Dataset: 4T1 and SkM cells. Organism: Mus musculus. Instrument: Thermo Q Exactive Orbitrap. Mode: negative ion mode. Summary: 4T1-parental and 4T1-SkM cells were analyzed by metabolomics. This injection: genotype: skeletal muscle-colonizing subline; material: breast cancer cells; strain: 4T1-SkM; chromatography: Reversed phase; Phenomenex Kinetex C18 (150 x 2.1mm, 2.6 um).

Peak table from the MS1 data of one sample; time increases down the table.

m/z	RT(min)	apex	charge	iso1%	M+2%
212.979	0.06	2.9e3	-	-	-
136.990	0.06	3.6e3	-	-	-
99.924	0.07	1.7e4	-	-	-
199.047	0.07	3.3e3	-	-	-
202.903	0.07	2.4e3	-	-	-
129.066	0.08	2.9e3	-	-	-
91.029	0.09	7.1e4	-	-	-
172.027	0.09	3.3e3	-	-	-
214.083	0.09	2.9e3	-	-	-
244.874	0.09	2.9e3	-	-	-
269.982	0.09	2.5e3	-	-	-
145.923	0.09	2.5e3	-	-	-
196.885	0.09	2.4e3	-	-	-
351.203	0.10	2.8e3	-	-	-
179.070	0.10	2.4e3	-	-	-
101.979	0.10	2.4e3	-	-	-
161.011	0.11	3.2e3	-	-	-
198.051	0.11	3.0e3	-	-	-
173.046	0.12	2.9e3	-	-	-
96.976	0.13	1.7e4	-	-	-
132.019	0.13	2.6e3	-	-	-
141.988	0.13	2.9e3	-	-	-
200.954	0.13	2.7e3	-	-	-
130.956	0.14	4.5e3	-	-	-
102.026	0.15	3.4e3	-	-	-
178.941	0.15	2.3e3	-	-	-
206.949	0.17	2.8e3	-	-	-
155.082	0.18	3.7e3	-	-	-
76.957	0.18	2.7e3	-	-	-
135.066	0.18	2.4e3	-	-	-
96.976	0.19	1.7e4	-	-	-
126.018	0.19	6.5e3	-	-	-
139.075	0.19	2.6e3	-	-	-
184.076	0.19	2.5e3	-	-	-
91.029	0.20	7.6e4	-	-	-
173.046	0.20	3.9e3	-	-	-
174.051	0.20	3.6e3	-	-	-
208.072	0.23	4.2e3	-	-	-
111.044	0.23	4.2e3	-	-	-
141.049	0.23	3.5e3	-	-	-
134.071	0.23	3.4e3	-	-	-
130.013	0.23	3.3e3	-	-	-
122.966	0.23	3.2e3	-	-	-
160.061	0.23	3.1e3	-	-	-
98.972	0.23	3.0e3	-	-	-
180.033	0.23	2.4e3	-	-	-
91.029	0.24	7.6e4	-	-	-
138.018	0.24	5.8e3	-	-	-
121.030	0.25	6.7e3	-	-	-
157.005	0.25	2.9e3	-	-	-
136.990	0.25	2.4e3	-	-	-
127.995	0.25	2.0e3	-	-	-
145.051	0.26	8.4e3	-	-	-
160.035	0.26	3.3e3	-	-	-
161.011	0.26	3.2e3	-	-	-
166.956	0.26	2.9e3	-	-	-
184.097	0.27	3.2e3	-	-	-
111.038	0.28	3.7e3	-	-	-
211.133	0.28	2.8e3	-	-	-
158.943	0.28	2.6e3	-	-	-
252.103	0.28	2.1e3	-	-	-
83.012	0.29	3.6e3	-	-	-
200.954	0.29	3.6e3	-	-	-
174.051	0.29	3.4e3	-	-	-
241.181	0.29	2.6e3	-	-	-
124.000	0.29	2.3e3	-	-	-
96.055	0.30	2.5e3	-	-	-
213.025	0.31	2.3e3	-	-	-
96.976	0.31	1.6e4	-	-	-
126.018	0.31	9.0e3	-	-	-
154.974	0.31	3.5e3	-	-	-
180.925	0.31	3.1e3	-	-	-
148.039	0.31	2.9e3	-	-	-
203.057	0.31	2.5e3	-	-	-
129.018	0.32	4.9e3	-	-	-
116.958	0.32	3.9e3	-	-	-
120.037	0.32	3.9e3	-	-	-
185.056	0.32	3.7e3	-	-	-
134.024	0.32	3.0e3	-	-	-
76.957	0.32	3.0e3	-	-	-
123.044	0.32	2.8e3	-	-	-
127.995	0.32	2.5e3	-	-	-
158.949	0.33	3.1e3	-	-	-
198.965	0.33	2.9e3	-	-	-
142.989	0.33	2.9e3	-	-	-
98.971	0.33	2.5e3	-	-	-
186.051	0.34	4.2e3	-	-	-
116.979	0.34	3.2e3	-	-	-
130.013	0.34	3.0e3	-	-	-
122.966	0.34	2.5e3	-	-	-
186.938	0.34	2.2e3	-	-	-
83.032	0.35	3.8e3	-	-	-
199.047	0.35	2.8e3	-	-	-
150.961	0.36	3.3e3	-	-	-
135.066	0.37	2.9e3	-	-	-
163.039	0.37	2.6e3	-	-	-
227.165	0.38	2.6e3	-	-	-
221.957	0.38	2.3e3	-	-	-
206.949	0.38	2.3e3	-	-	-
142.011	0.38	2.3e3	-	-	-
